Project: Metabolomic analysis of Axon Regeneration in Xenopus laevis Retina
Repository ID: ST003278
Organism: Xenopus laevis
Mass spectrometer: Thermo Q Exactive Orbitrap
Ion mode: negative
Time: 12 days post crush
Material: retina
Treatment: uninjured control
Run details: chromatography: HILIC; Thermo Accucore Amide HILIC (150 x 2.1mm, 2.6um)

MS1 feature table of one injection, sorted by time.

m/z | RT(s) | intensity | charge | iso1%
118.013 | 93 | 2.0e4 | - | -
196.946 | 93 | 1.5e4 | - | -
192.928 | 93 | 1.4e4 | - | -
180.812 | 93 | 1.0e4 | - | -
126.880 | 93 | 1.0e4 | - | -
248.887 | 93 | 9.0e3 | - | -
332.922 | 93 | 8.9e3 | - | -
185.865 | 93 | 8.7e3 | - | -
336.859 | 93 | 8.5e3 | - | -
162.865 | 93 | 7.7e3 | - | -
171.870 | 93 | 7.6e3 | - | -
107.985 | 93 | 6.8e3 | - | -
207.918 | 93 | 6.3e3 | - | -
311.956 | 93 | 5.4e3 | - | -
238.858 | 93 | 5.0e3 | - | -
182.810 | 93 | 4.9e3 | - | -
217.865 | 93 | 4.3e3 | - | -
94.003 | 93 | 3.9e3 | - | -
89.023 | 93 | 3.8e3 | - | -
536.065 | 93 | 3.1e3 | - | -
309.067 | 93 | 3.0e3 | - | -
189.892 | 95 | 6.3e3 | - | -
199.921 | 96 | 4.1e3 | - | -
269.812 | 97 | 3.6e3 | - | -
189.857 | 98 | 7.4e4 | - | -
180.972 | 98 | 6.3e4 | - | -
107.993 | 98 | 5.4e4 | - | -
158.870 | 98 | 3.2e4 | - | -
138.005 | 98 | 3.1e4 | - | -
129.975 | 98 | 2.2e4 | - | -
418.081 | 98 | 1.8e4 | 1 | 23
118.013 | 98 | 1.6e4 | - | -
352.073 | 98 | 1.3e4 | - | -
196.946 | 98 | 1.2e4 | - | -
148.906 | 98 | 1.0e4 | - | -
436.071 | 98 | 8.9e3 | - | -
197.889 | 98 | 6.4e3 | - | -
197.802 | 98 | 3.2e3 | - | -
312.731 | 99 | 6.7e4 | 1 | 10
180.899 | 99 | 5.8e4 | - | -
125.898 | 99 | 5.4e4 | - | -
164.004 | 99 | 5.4e4 | - | -
191.000 | 99 | 5.3e4 | - | -
105.959 | 99 | 5.2e4 | - | -
177.865 | 99 | 4.6e4 | - | -
170.870 | 99 | 4.5e4 | - | -
310.733 | 99 | 4.4e4 | - | -
178.815 | 99 | 4.2e4 | - | -
309.959 | 99 | 3.7e4 | - | -
248.961 | 99 | 3.6e4 | - | -
176.817 | 99 | 3.4e4 | - | -
189.931 | 99 | 3.3e4 | - | -
146.938 | 99 | 3.2e4 | - | -
172.867 | 99 | 2.9e4 | - | -
132.869 | 99 | 2.5e4 | - | -
316.727 | 99 | 2.1e4 | - | -
316.948 | 99 | 1.9e4 | - | -
300.097 | 99 | 1.8e4 | - | -
182.896 | 99 | 1.7e4 | - | -
231.829 | 99 | 1.5e4 | - | -
212.834 | 99 | 1.5e4 | - | -
267.748 | 99 | 1.4e4 | - | -
191.855 | 99 | 1.4e4 | - | -
258.916 | 99 | 1.4e4 | - | -
172.093 | 99 | 1.3e4 | - | -
209.833 | 99 | 1.3e4 | - | -
214.833 | 99 | 1.2e4 | - | -
384.936 | 99 | 1.1e4 | - | -
277.131 | 99 | 1.1e4 | - | -
230.766 | 99 | 1.1e4 | - | -
180.812 | 99 | 1.0e4 | - | -
308.964 | 99 | 1.0e4 | - | -
287.078 | 99 | 9.6e3 | - | -
234.761 | 99 | 9.0e3 | - | -
237.795 | 99 | 8.8e3 | - | -
169.873 | 99 | 8.7e3 | - | -
188.933 | 99 | 8.1e3 | - | -
225.897 | 99 | 8.0e3 | - | -
180.813 | 99 | 8.0e3 | - | -
239.793 | 99 | 7.9e3 | - | -
156.873 | 99 | 7.2e3 | - | -
423.208 | 99 | 7.1e3 | - | -
296.998 | 99 | 6.1e3 | - | -
279.056 | 99 | 5.6e3 | - | -
215.868 | 99 | 5.5e3 | - | -
132.826 | 99 | 5.1e3 | - | -
236.081 | 99 | 5.1e3 | - | -
132.851 | 99 | 4.8e3 | - | -
789.438 | 99 | 4.7e3 | - | -
250.800 | 99 | 4.6e3 | - | -
267.813 | 99 | 4.6e3 | - | -
318.724 | 99 | 4.3e3 | - | -
182.874 | 99 | 4.3e3 | - | -
428.122 | 99 | 4.2e3 | - | -
529.643 | 99 | 4.2e3 | - | -
306.920 | 99 | 4.1e3 | - | -
364.053 | 99 | 4.0e3 | - | -
384.161 | 99 | 3.9e3 | - | -
172.098 | 99 | 3.9e3 | - | -
335.738 | 99 | 3.4e3 | - | -
409.192 | 99 | 3.2e3 | - | -
155.870 | 100 | 6.0e3 | - | -
124.954 | 100 | 5.3e3 | - | -
288.088 | 100 | 5.1e3 | - | -
189.837 | 100 | 5.0e3 | - | -
269.987 | 100 | 4.9e3 | - | -
172.101 | 100 | 3.0e3 | - | -
308.982 | 101 | 3.2e3 | - | -
168.989 | 102 | 6.2e4 | - | -
144.991 | 102 | 5.6e4 | - | -
194.988 | 102 | 4.3e4 | - | -
138.005 | 102 | 3.6e4 | - | -
172.090 | 102 | 3.4e4 | - | -
186.001 | 102 | 3.4e4 | - | -
314.112 | 102 | 2.0e4 | - | -
346.187 | 102 | 1.7e4 | - | -
219.090 | 102 | 1.6e4 | - | -
595.326 | 102 | 1.0e4 | - | -
172.064 | 102 | 8.1e3 | - | -
172.027 | 102 | 7.6e3 | - | -
387.231 | 102 | 7.2e3 | - | -
156.996 | 102 | 7.1e3 | - | -
145.941 | 102 | 7.0e3 | - | -
238.093 | 102 | 6.8e3 | - | -
329.132 | 102 | 6.4e3 | - | -
350.008 | 102 | 6.1e3 | - | -
218.088 | 102 | 5.5e3 | - | -
452.923 | 102 | 5.0e3 | - | -
128.877 | 102 | 4.9e3 | - | -
161.884 | 102 | 4.7e3 | - | -
137.023 | 102 | 4.7e3 | - | -
212.882 | 102 | 4.7e3 | - | -
87.715 | 102 | 4.7e3 | - | -
167.005 | 102 | 4.6e3 | - | -
90.993 | 102 | 4.5e3 | - | -
330.092 | 102 | 4.4e3 | - | -
300.031 | 102 | 4.4e3 | - | -
188.861 | 102 | 4.2e3 | - | -
257.919 | 102 | 4.2e3 | - | -
191.889 | 102 | 4.2e3 | - | -
202.802 | 102 | 4.2e3 | - | -
143.891 | 102 | 4.1e3 | - | -
183.920 | 102 | 4.1e3 | - | -
240.855 | 102 | 4.1e3 | - | -
233.112 | 102 | 4.0e3 | - | -
265.851 | 102 | 4.0e3 | - | -
97.898 | 102 | 3.9e3 | - | -
230.986 | 102 | 3.8e3 | - | -
84.008 | 102 | 3.7e3 | - | -
222.811 | 102 | 3.7e3 | - | -
121.010 | 102 | 3.6e3 | - | -
333.740 | 102 | 3.5e3 | - | -
87.715 | 102 | 3.5e3 | - | -
392.186 | 102 | 3.5e3 | - | -
330.791 | 102 | 3.5e3 | - | -
112.972 | 102 | 3.1e3 | - | -
252.014 | 102 | 3.1e3 | - | -
789.450 | 103 | 4.7e3 | - | -
137.008 | 105 | 4.7e4 | - | -
128.959 | 105 | 4.2e4 | - | -
129.975 | 105 | 3.5e4 | - | -
264.935 | 105 | 1.2e4 | - | -
170.943 | 105 | 8.7e3 | - | -
119.946 | 105 | 8.3e3 | - | -
141.867 | 105 | 5.7e3 | - | -
138.906 | 105 | 4.4e3 | - | -
172.098 | 105 | 4.4e3 | - | -
498.784 | 105 | 4.4e3 | - | -
118.930 | 105 | 4.1e3 | - | -
325.833 | 105 | 4.0e3 | - | -
189.857 | 106 | 6.4e4 | - | -
173.084 | 106 | 5.3e4 | - | -
178.977 | 106 | 4.5e4 | - | -
138.005 | 106 | 3.2e4 | - | -
132.864 | 106 | 2.2e4 | - | -
156.056 | 106 | 2.1e4 | - | -
139.896 | 106 | 1.6e4 | - | -
148.906 | 106 | 1.2e4 | - | -
156.877 | 106 | 9.9e3 | - | -
172.110 | 106 | 7.7e3 | - | -
161.884 | 106 | 4.7e3 | - | -
202.869 | 106 | 4.7e3 | - | -
518.075 | 106 | 4.6e3 | - | -
131.034 | 106 | 3.4e3 | - | -
200.871 | 107 | 1.3e4 | - | -
273.827 | 107 | 4.7e3 | - | -
231.818 | 107 | 4.3e3 | - | -
237.099 | 107 | 3.1e3 | - | -
112.987 | 109 | 1.4e4 | - | -
162.840 | 109 | 3.8e3 | - | -
172.027 | 110 | 3.4e3 | - | -
173.084 | 111 | 4.3e4 | - | -
381.160 | 114 | 7.2e4 | - | -
172.083 | 114 | 6.0e4 | - | -
68.994 | 114 | 5.3e4 | - | -
180.899 | 114 | 5.1e4 | - | -
170.870 | 114 | 4.2e4 | - | -
172.084 | 114 | 4.0e4 | - | -
105.959 | 114 | 3.7e4 | - | -
186.001 | 114 | 3.6e4 | - | -
189.931 | 114 | 3.5e4 | - | -
158.846 | 114 | 3.3e4 | - | -
232.109 | 114 | 3.1e4 | - | -
146.938 | 114 | 2.9e4 | - | -
224.803 | 114 | 2.7e4 | - | -
172.867 | 114 | 2.7e4 | - | -
383.157 | 114 | 2.3e4 | - | -
134.867 | 114 | 2.2e4 | - | -
257.819 | 114 | 2.1e4 | - | -
255.822 | 114 | 1.8e4 | - | -
166.832 | 114 | 1.6e4 | - | -
182.896 | 114 | 1.5e4 | - | -
161.842 | 114 | 1.4e4 | - | -
191.854 | 114 | 1.4e4 | - | -
226.801 | 114 | 1.4e4 | - | -
190.004 | 114 | 1.3e4 | - | -
231.931 | 114 | 1.2e4 | - | -
306.967 | 114 | 1.1e4 | - | -
249.099 | 114 | 1.0e4 | - | -
134.861 | 114 | 1.0e4 | - | -
263.115 | 114 | 1.0e4 | - | -
172.065 | 114 | 8.5e3 | - | -
169.873 | 114 | 7.9e3 | - | -
207.918 | 114 | 7.5e3 | - | -
134.869 | 114 | 7.5e3 | - | -
220.100 | 114 | 7.1e3 | - | -
405.205 | 114 | 6.2e3 | - | -
158.071 | 114 | 5.7e3 | - | -
134.849 | 114 | 5.6e3 | - | -
408.179 | 114 | 5.5e3 | - | -
255.770 | 114 | 4.7e3 | - | -
348.010 | 114 | 4.3e3 | - | -
197.802 | 114 | 4.3e3 | - | -
116.024 | 114 | 4.1e3 | - | -
428.122 | 114 | 4.1e3 | - | -
164.102 | 114 | 4.0e3 | - | -
212.898 | 114 | 3.5e3 | - | -
183.920 | 114 | 3.3e3 | - | -
315.116 | 114 | 3.3e3 | - | -
121.010 | 114 | 3.3e3 | - | -
126.904 | 114 | 3.3e3 | - | -
247.128 | 114 | 3.2e3 | - | -
180.972 | 115 | 6.5e4 | - | -
107.993 | 115 | 6.4e4 | - | -
248.960 | 115 | 5.7e4 | - | -
205.839 | 115 | 5.2e4 | - | -
207.836 | 115 | 4.7e4 | - | -
93.007 | 115 | 4.7e4 | - | -
128.959 | 115 | 3.9e4 | - | -
82.953 | 115 | 2.1e4 | - | -
102.956 | 115 | 2.0e4 | - | -
118.013 | 115 | 1.9e4 | - | -
209.833 | 115 | 1.5e4 | - | -
179.902 | 115 | 1.4e4 | - | -
192.928 | 115 | 1.3e4 | - | -
264.935 | 115 | 1.2e4 | - | -
258.916 | 115 | 1.2e4 | - | -
126.880 | 115 | 1.0e4 | - | -
248.887 | 115 | 9.0e3 | - | -
214.880 | 115 | 8.6e3 | - | -
197.963 | 115 | 7.2e3 | - | -
158.978 | 115 | 6.6e3 | - | -
194.924 | 115 | 5.2e3 | - | -
217.865 | 115 | 3.9e3 | - | -
326.188 | 115 | 3.0e3 | - | -
142.896 | 120 | 7.1e4 | - | -
381.160 | 120 | 6.8e4 | 1 | 22
180.899 | 120 | 5.8e4 | - | -
180.972 | 120 | 5.6e4 | - | -
170.870 | 120 | 5.4e4 | - | -
248.961 | 120 | 5.0e4 | - | -
193.815 | 120 | 4.5e4 | - | -
172.084 | 120 | 4.3e4 | - | -
189.931 | 120 | 4.0e4 | - | -
128.959 | 120 | 3.9e4 | - | -
135.970 | 120 | 3.4e4 | - | -
156.056 | 120 | 2.8e4 | - | -
172.867 | 120 | 2.7e4 | - | -
309.958 | 120 | 2.7e4 | - | -
138.005 | 120 | 2.4e4 | - | -
129.975 | 120 | 2.3e4 | - | -
118.013 | 120 | 2.1e4 | - | -
316.948 | 120 | 2.0e4 | - | -
182.896 | 120 | 1.8e4 | - | -
255.822 | 120 | 1.7e4 | - | -
166.832 | 120 | 1.7e4 | - | -
191.855 | 120 | 1.4e4 | - | -
161.842 | 120 | 1.4e4 | - | -
384.936 | 120 | 1.3e4 | - | -
258.916 | 120 | 1.2e4 | - | -
180.812 | 120 | 1.1e4 | - | -
192.928 | 120 | 1.1e4 | - | -
214.879 | 120 | 1.1e4 | - | -
232.763 | 120 | 1.0e4 | - | -
231.931 | 120 | 1.0e4 | - | -
321.103 | 120 | 9.3e3 | - | -
146.965 | 120 | 9.0e3 | - | -
225.897 | 120 | 8.5e3 | - | -
126.880 | 120 | 8.1e3 | - | -
287.078 | 120 | 7.9e3 | - | -
156.873 | 120 | 6.6e3 | - | -
253.773 | 120 | 6.4e3 | - | -
296.998 | 120 | 6.0e3 | - | -
250.800 | 120 | 5.5e3 | - | -
174.864 | 120 | 5.4e3 | - | -
91.876 | 120 | 5.4e3 | - | -
332.123 | 120 | 4.7e3 | - | -
131.034 | 120 | 4.5e3 | - | -
240.994 | 120 | 4.5e3 | - | -
87.715 | 120 | 4.2e3 | - | -
165.018 | 120 | 4.2e3 | - | -
194.924 | 120 | 4.1e3 | - | -
202.802 | 120 | 4.0e3 | - | -
94.003 | 120 | 3.9e3 | - | -
434.239 | 120 | 3.8e3 | - | -
179.883 | 120 | 3.5e3 | - | -
224.913 | 120 | 3.2e3 | - | -
300.031 | 120 | 3.0e3 | - | -
205.839 | 121 | 5.1e4 | - | -
68.994 | 121 | 4.4e4 | - | -
158.846 | 121 | 3.2e4 | - | -
146.938 | 121 | 3.2e4 | - | -
179.902 | 121 | 1.6e4 | - | -
226.801 | 121 | 1.3e4 | - | -
188.933 | 121 | 1.2e4 | - | -
423.208 | 121 | 8.9e3 | - | -
222.830 | 121 | 8.4e3 | - | -
180.813 | 121 | 8.4e3 | - | -
230.766 | 121 | 8.1e3 | - | -
336.859 | 121 | 7.8e3 | - | -
161.849 | 121 | 5.4e3 | - | -
231.818 | 121 | 4.9e3 | - | -
145.050 | 121 | 4.6e3 | - | -
296.982 | 121 | 4.4e3 | - | -
245.947 | 121 | 4.1e3 | - | -
105.018 | 121 | 3.2e3 | - | -
144.991 | 123 | 5.7e4 | - | -
190.928 | 123 | 4.6e4 | - | -
224.999 | 123 | 3.4e3 | - | -
308.982 | 125 | 4.0e3 | - | -
230.828 | 125 | 3.0e3 | - | -
162.865 | 126 | 7.9e3 | - | -
202.869 | 126 | 4.8e3 | - | -
200.871 | 127 | 1.0e4 | - | -
169.834 | 127 | 8.5e3 | - | -
195.991 | 127 | 3.1e3 | - | -
189.931 | 128 | 4.6e4 | - | -
105.959 | 128 | 3.6e4 | - | -
179.902 | 128 | 2.4e4 | - | -
172.109 | 128 | 9.0e3 | - | -
156.872 | 128 | 8.3e3 | - | -
222.797 | 128 | 3.4e3 | - | -
163.907 | 129 | 7.3e3 | - | -
233.931 | 129 | 5.9e3 | - | -
265.750 | 129 | 5.8e3 | - | -
212.882 | 129 | 4.3e3 | - | -
255.771 | 129 | 3.9e3 | - | -
345.983 | 129 | 3.4e3 | - | -
168.989 | 131 | 5.7e4 | - | -
98.906 | 131 | 3.5e4 | - | -
100.904 | 131 | 1.3e4 | - | -
100.903 | 131 | 1.1e4 | - | -
110.933 | 131 | 8.5e3 | - | -
267.813 | 131 | 5.2e3 | - | -
268.796 | 131 | 5.1e3 | - | -
218.986 | 131 | 4.3e3 | - | -
269.812 | 131 | 4.2e3 | - | -
329.131 | 131 | 4.0e3 | - | -
186.001 | 132 | 7.2e4 | - | -
135.970 | 132 | 7.1e4 | - | -
191.000 | 132 | 6.9e4 | - | -
107.993 | 132 | 6.6e4 | - | -
260.141 | 132 | 6.2e4 | - | -
176.817 | 132 | 5.4e4 | - | -
158.846 | 132 | 5.3e4 | - | -
129.975 | 132 | 5.2e4 | - | -
68.994 | 132 | 5.1e4 | - | -
336.078 | 132 | 4.9e4 | 1 | 15
224.803 | 132 | 4.8e4 | - | -
172.867 | 132 | 4.7e4 | - | -
146.938 | 132 | 4.5e4 | - | -
201.122 | 132 | 4.4e4 | - | -
105.959 | 132 | 4.4e4 | - | -
316.948 | 132 | 4.2e4 | - | -
127.896 | 132 | 4.1e4 | - | -
102.956 | 132 | 3.9e4 | - | -
118.013 | 132 | 3.8e4 | - | -
231.071 | 132 | 3.3e4 | - | -
182.896 | 132 | 3.2e4 | - | -
594.322 | 132 | 3.2e4 | - | -
248.802 | 132 | 3.2e4 | - | -
146.907 | 132 | 3.1e4 | - | -
300.097 | 132 | 3.1e4 | - | -
144.893 | 132 | 3.1e4 | - | -
298.943 | 132 | 3.1e4 | - | -
161.842 | 132 | 2.9e4 | - | -
166.832 | 132 | 2.7e4 | - | -
314.113 | 132 | 2.6e4 | - | -
192.928 | 132 | 2.5e4 | - | -
209.833 | 132 | 2.5e4 | - | -
